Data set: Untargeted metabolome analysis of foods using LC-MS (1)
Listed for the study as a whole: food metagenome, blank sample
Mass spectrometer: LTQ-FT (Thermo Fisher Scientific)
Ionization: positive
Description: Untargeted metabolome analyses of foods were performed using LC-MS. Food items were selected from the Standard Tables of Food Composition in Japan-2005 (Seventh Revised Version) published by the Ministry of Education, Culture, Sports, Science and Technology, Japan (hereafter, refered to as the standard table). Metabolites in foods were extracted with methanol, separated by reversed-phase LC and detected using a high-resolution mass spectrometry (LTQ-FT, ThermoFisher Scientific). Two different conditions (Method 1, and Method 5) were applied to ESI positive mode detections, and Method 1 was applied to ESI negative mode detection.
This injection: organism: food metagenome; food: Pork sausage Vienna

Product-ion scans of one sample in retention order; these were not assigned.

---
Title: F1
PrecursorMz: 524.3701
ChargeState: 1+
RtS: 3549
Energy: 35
mz: [184.0735, 185.0200, 329.0931, 341.3182, 358.2592, 375.1722, 465.9369, 494.1899, 500.0447, 507.4437, 508.3954]
int: [126, 32, 30, 59, 24, 34, 41, 356, 28, 999, 914]

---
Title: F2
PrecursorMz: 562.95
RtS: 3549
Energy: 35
mz: [299.0009, 317.3489, 332.1722, 370.7736, 386.3500, 453.0887, 505.4808, 534.1052, 544.9326]
int: [525, 206, 70, 999, 571, 295, 529, 351, 667]

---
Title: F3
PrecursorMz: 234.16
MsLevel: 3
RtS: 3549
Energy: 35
mz: [93.0426, 110.0393, 112.0196, 124.2720, 125.0955, 125.9300, 140.2771, 145.0127, 148.9809, 159.0835, 161.0819, 174.1252, 177.1003, 192.2200, 201.1902, 202.1813, 216.3897, 217.1866]
int: [58, 200, 70, 72, 105, 63, 133, 105, 64, 703, 241, 107, 92, 80, 999, 287, 156, 370]

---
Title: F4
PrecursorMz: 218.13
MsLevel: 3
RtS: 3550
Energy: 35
mz: [67.0977, 92.9985, 94.9957, 106.9012, 119.0763, 121.0091, 123.3043, 133.0481, 135.9728, 137.0331, 138.1066, 145.0836, 159.1002, 161.2218, 162.0421, 173.0320, 190.1636, 201.1475]
int: [27, 30, 53, 23, 44, 119, 40, 70, 133, 654, 999, 146, 320, 62, 26, 73, 150, 797]

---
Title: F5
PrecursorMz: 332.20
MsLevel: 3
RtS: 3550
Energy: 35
mz: [173.3101, 200.9871, 210.7926, 229.1359, 231.0393, 247.0435, 257.3622, 304.1877, 314.2368]
int: [24, 618, 45, 999, 48, 32, 48, 143, 129]

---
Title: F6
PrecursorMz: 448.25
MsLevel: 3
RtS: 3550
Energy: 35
mz: [412.2647, 430.2528]
int: [268, 999]

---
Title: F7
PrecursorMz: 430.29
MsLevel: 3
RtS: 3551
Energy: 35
mz: [135.1892, 159.1552, 185.1890, 227.1151, 327.3383, 337.3347, 355.3442, 402.3416, 412.3448]
int: [24, 57, 33, 38, 45, 334, 999, 45, 568]

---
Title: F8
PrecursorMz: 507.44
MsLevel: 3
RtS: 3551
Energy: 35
mz: [164.1608, 312.1406, 324.4001, 355.0632, 417.9782, 447.1893, 448.5136, 449.3456, 498.7802]
int: [71, 134, 27, 181, 39, 261, 999, 472, 200]

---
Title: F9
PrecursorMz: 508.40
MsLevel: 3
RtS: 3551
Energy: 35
mz: [212.9877, 249.8668, 312.4167, 333.0234, 354.5743, 398.6878, 418.4005, 421.2214, 430.2159, 448.4069, 449.3926, 472.2728]
int: [58, 72, 130, 149, 220, 130, 55, 817, 131, 655, 999, 36]

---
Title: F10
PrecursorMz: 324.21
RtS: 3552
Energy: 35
mz: [212.0924, 268.1592]
int: [26, 999]

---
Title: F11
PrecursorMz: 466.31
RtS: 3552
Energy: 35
mz: [412.4078, 430.3936, 448.2572]
int: [36, 580, 999]

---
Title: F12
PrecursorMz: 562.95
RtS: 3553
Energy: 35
mz: [236.8349, 358.9020, 381.1350, 383.4246, 410.8978, 421.4168, 433.2556, 470.1506, 475.3763, 477.4113, 485.2262, 502.3128, 518.3541, 519.7135, 532.2884, 544.6495, 545.5356, 546.3353]
int: [241, 150, 142, 203, 151, 194, 173, 345, 323, 999, 376, 230, 197, 163, 185, 570, 467, 329]

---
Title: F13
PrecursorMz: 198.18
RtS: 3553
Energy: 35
mz: [68.8889, 70.9454, 81.0364, 93.0794, 94.9731, 96.0787, 96.9209, 107.0369, 110.9944, 113.9043, 120.9947, 125.1287, 128.1342, 135.0880, 156.9866, 170.0988, 180.1271, 181.0980]
int: [477, 368, 453, 520, 761, 274, 574, 999, 539, 179, 323, 276, 237, 200, 484, 325, 954, 556]

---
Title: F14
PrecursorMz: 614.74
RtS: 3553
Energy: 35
mz: [297.0731, 311.1232, 333.6725, 361.3461, 450.3774, 459.1782, 476.0074, 478.2792, 521.3069, 529.3527, 530.5563, 557.2958, 564.9448, 571.9117, 582.7705, 583.9965, 596.2932, 597.3915]
int: [54, 48, 179, 52, 371, 95, 57, 999, 53, 92, 51, 102, 51, 56, 82, 58, 385, 531]

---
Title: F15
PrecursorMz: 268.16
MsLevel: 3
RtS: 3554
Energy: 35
mz: [212.0534, 252.0997]
int: [999, 67]

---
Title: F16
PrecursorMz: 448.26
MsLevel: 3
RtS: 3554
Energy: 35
mz: [337.2896, 412.3766, 430.3393]
int: [24, 92, 999]

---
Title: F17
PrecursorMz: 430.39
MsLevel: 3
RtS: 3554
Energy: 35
mz: [251.3985, 309.2601, 319.0852, 337.3526, 355.3163, 373.2601, 394.3603, 412.4016]
int: [30, 58, 64, 78, 999, 23, 25, 431]

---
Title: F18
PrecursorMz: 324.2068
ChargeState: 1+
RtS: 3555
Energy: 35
mz: [212.1289, 268.1161]
int: [20, 999]

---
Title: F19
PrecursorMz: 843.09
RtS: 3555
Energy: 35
mz: [339.0090, 395.4720, 406.2106, 629.6789, 636.6552, 785.9738, 792.8008, 806.8925, 811.6459, 824.6345, 825.4564]
int: [597, 957, 445, 963, 458, 740, 965, 999, 172, 261, 144]

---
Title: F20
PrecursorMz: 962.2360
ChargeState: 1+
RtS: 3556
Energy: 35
mz: [763.1854, 868.6716, 944.0760]
int: [421, 765, 999]

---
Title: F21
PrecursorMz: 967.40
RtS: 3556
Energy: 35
mz: [331.1298, 400.2029, 626.4546, 821.1810, 827.2487, 876.9042, 918.2828, 921.4388, 948.6105, 949.6381, 953.5954]
int: [193, 471, 370, 592, 187, 409, 999, 166, 614, 239, 421]

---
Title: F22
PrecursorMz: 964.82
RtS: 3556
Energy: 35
mz: [600.7477, 689.4982, 703.6587, 747.1875, 877.1899, 911.1549, 929.6451, 947.0932, 953.3779]
int: [88, 217, 108, 308, 213, 240, 107, 351, 999]

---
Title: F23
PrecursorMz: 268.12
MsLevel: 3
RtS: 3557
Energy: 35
mz: [212.1621, 252.0846]
int: [999, 85]

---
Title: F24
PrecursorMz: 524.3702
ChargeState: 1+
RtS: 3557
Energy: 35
mz: [184.0366, 506.5077]
int: [145, 999]

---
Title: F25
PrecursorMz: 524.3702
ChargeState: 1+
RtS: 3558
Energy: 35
mz: [184.0068, 506.4227, 507.5446]
int: [156, 999, 488]

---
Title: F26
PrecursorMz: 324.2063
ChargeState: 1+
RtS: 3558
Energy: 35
mz: [212.0888, 268.2055]
int: [26, 999]

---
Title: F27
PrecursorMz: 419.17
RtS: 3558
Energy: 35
mz: [156.9830, 211.1622, 283.0609, 297.1169, 321.8527, 328.2425, 351.2324, 352.0336, 355.4060, 364.2622, 369.1787, 373.2702, 374.7277, 388.2607, 392.1467, 401.1770, 402.4662, 409.6648]
int: [83, 93, 106, 404, 72, 97, 117, 89, 192, 109, 124, 309, 80, 118, 59, 999, 210, 79]

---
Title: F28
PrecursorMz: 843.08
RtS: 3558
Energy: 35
mz: [493.1255, 536.1413, 604.8263, 638.2853, 712.4547, 717.2973, 796.8463, 819.8616, 824.2994]
int: [265, 534, 680, 997, 170, 999, 409, 752, 303]

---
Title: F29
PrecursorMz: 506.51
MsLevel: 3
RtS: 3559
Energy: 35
mz: [267.1130, 295.1933, 311.4558, 447.3822, 459.9924, 488.2220]
int: [33, 20, 62, 999, 23, 46]

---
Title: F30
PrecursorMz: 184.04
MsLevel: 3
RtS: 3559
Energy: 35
mz: [60.0660, 86.0772, 124.8646, 125.5140, 160.6908, 166.0602]
int: [85, 999, 684, 28, 88, 149]

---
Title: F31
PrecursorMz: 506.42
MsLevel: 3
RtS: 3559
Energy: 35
mz: [163.0284, 165.5695, 169.5350, 311.4631, 312.5328, 447.2733, 448.3705, 479.4265]
int: [38, 24, 30, 75, 35, 999, 555, 135]

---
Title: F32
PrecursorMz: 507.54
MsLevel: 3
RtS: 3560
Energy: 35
mz: [181.1016, 312.3927, 447.3426, 448.3322, 497.8084]
int: [40, 38, 185, 999, 40]

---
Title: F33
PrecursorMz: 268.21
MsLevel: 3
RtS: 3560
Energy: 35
mz: [166.0915, 212.0589, 252.2177]
int: [26, 999, 92]

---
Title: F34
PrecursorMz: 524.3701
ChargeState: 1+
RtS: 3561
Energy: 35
mz: [184.0475, 506.5013]
int: [120, 999]

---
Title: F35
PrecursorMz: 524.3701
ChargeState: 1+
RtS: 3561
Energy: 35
mz: [183.9705, 185.1159, 476.4507, 506.4391, 507.4291]
int: [299, 28, 26, 869, 999]

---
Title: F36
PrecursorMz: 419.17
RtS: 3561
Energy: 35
mz: [255.1628, 274.8138, 297.3633, 325.2822, 330.2260, 351.2062, 352.1647, 359.3039, 369.0643, 370.1129, 373.2357, 396.2734, 401.3168, 402.3114, 404.0876, 404.9691, 409.6989, 410.7953]
int: [98, 89, 163, 89, 95, 335, 90, 157, 416, 339, 460, 90, 999, 159, 234, 106, 278, 154]

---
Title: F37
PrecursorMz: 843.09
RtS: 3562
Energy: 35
mz: [492.2567, 592.9068, 611.1186, 641.3499, 723.4202, 756.5809, 764.4261, 788.2202, 797.9682, 815.9957, 819.5764, 825.6885]
int: [894, 840, 570, 933, 578, 613, 999, 312, 512, 898, 560, 389]

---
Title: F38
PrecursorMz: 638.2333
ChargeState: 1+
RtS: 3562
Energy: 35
mz: [343.2371, 450.2385, 462.3441, 463.4927, 464.3658, 465.3263, 514.9348, 535.0057, 576.5038, 583.3370, 584.3461, 608.2513, 620.4435]
int: [31, 36, 682, 172, 999, 41, 60, 35, 23, 23, 51, 39, 484]

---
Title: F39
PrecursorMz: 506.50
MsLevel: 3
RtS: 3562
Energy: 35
mz: [267.2216, 311.2244, 447.2449]
int: [21, 46, 999]

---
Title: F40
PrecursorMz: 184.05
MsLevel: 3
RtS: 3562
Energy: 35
mz: [52.6105, 59.2888, 85.9876, 124.8226, 165.9995]
int: [103, 86, 999, 378, 288]

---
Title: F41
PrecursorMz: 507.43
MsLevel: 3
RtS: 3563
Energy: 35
mz: [447.4112, 448.4239]
int: [157, 999]

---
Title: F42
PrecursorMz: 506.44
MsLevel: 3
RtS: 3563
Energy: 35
mz: [162.8119, 180.9496, 312.5280, 447.3041, 448.3667]
int: [45, 43, 27, 999, 195]

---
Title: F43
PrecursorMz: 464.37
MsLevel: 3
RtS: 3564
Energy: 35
mz: [149.9951, 283.2404, 332.3009, 343.1525, 351.3466, 369.3154, 385.5422, 432.3039, 446.3943]
int: [32, 106, 37, 999, 25, 44, 67, 31, 69]

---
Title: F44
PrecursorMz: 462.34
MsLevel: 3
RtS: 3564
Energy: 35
mz: [221.2181, 343.2183, 345.1060, 389.3334, 402.2610, 418.6593, 444.2809, 448.2772]
int: [24, 999, 20, 56, 89, 65, 43, 54]

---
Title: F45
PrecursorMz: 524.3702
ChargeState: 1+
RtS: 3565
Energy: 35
mz: [184.0397, 506.3926]
int: [128, 999]

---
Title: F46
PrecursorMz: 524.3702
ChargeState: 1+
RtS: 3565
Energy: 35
mz: [184.0899, 184.9880, 506.4511, 507.4710]
int: [195, 28, 999, 604]

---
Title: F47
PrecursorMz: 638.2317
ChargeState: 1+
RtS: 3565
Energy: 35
mz: [462.3844, 464.2773, 490.3616, 520.2923, 584.3293, 590.4078, 602.3754, 620.3360]
int: [508, 999, 39, 26, 49, 34, 82, 536]

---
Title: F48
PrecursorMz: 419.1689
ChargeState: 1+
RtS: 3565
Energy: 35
mz: [279.3451, 280.2373, 293.2163, 346.9006, 351.2134, 352.3961, 369.1709, 370.0725, 373.3189, 375.0595, 383.1850, 388.1067, 389.1075, 397.7675, 400.3822, 401.2030, 403.7838, 404.4191]
int: [144, 101, 134, 60, 428, 153, 636, 208, 101, 66, 146, 87, 98, 117, 309, 999, 194, 296]

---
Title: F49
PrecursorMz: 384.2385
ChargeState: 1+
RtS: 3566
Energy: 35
mz: [348.2972, 366.1953, 367.2587]
int: [93, 999, 27]

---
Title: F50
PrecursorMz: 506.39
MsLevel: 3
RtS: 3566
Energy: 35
mz: [163.0085, 311.3735, 447.4099]
int: [35, 56, 999]

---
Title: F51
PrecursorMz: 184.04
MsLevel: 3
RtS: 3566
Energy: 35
mz: [86.0176, 98.6466, 124.8779, 166.0001]
int: [999, 33, 264, 58]

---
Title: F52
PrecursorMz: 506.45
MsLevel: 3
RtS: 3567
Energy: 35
mz: [162.9353, 165.7569, 180.9849, 311.4044, 312.5357, 323.1697, 447.2767, 448.3177]
int: [73, 23, 58, 66, 35, 30, 999, 382]

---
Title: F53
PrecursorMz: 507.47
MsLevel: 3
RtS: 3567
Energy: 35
mz: [268.1709, 311.2969, 312.3787, 323.8849, 373.3501, 447.5305, 448.4479]
int: [61, 28, 122, 42, 24, 146, 999]

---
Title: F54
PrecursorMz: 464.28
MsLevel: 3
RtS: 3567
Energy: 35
mz: [231.2573, 311.7130, 331.3021, 343.2398, 404.4526, 446.4712]
int: [22, 23, 32, 999, 39, 46]

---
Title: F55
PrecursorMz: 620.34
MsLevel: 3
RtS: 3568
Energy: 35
mz: [265.6100, 450.3707, 502.4517, 520.3378, 558.4409, 560.3514, 576.1734, 584.3403, 590.4239, 602.3563]
int: [32, 158, 22, 91, 47, 307, 89, 999, 238, 511]

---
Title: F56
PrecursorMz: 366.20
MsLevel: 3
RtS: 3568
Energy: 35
mz: [192.1406, 204.3273, 237.1979, 255.2666, 273.1175, 291.1623, 302.2019, 320.2901, 330.3278, 348.2801]
int: [46, 38, 64, 250, 82, 31, 106, 89, 297, 999]

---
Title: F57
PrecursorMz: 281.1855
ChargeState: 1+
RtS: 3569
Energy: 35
mz: [152.0670, 201.1889, 216.1664, 218.2444, 234.1707, 235.0955]
int: [27, 76, 30, 310, 999, 85]

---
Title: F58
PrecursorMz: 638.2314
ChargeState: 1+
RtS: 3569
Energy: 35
mz: [462.3104, 464.3709, 490.4418, 576.6500, 578.3334, 584.4073, 590.2186, 594.4914, 602.3659, 620.2708]
int: [688, 999, 27, 42, 37, 32, 50, 34, 120, 509]

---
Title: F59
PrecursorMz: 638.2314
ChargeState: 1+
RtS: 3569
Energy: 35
mz: [462.4738, 463.3289, 464.4425, 465.3893, 491.4122, 507.0126, 526.2283, 557.9778, 584.2209, 602.4038, 603.3463, 620.2869, 621.3024, 622.3009]
int: [362, 588, 826, 999, 38, 24, 29, 35, 66, 75, 185, 195, 553, 26]

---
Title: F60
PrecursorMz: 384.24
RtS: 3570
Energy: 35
mz: [163.0870, 330.1913, 348.2102, 366.1377, 367.1185, 367.7953]
int: [22, 22, 147, 999, 34, 31]
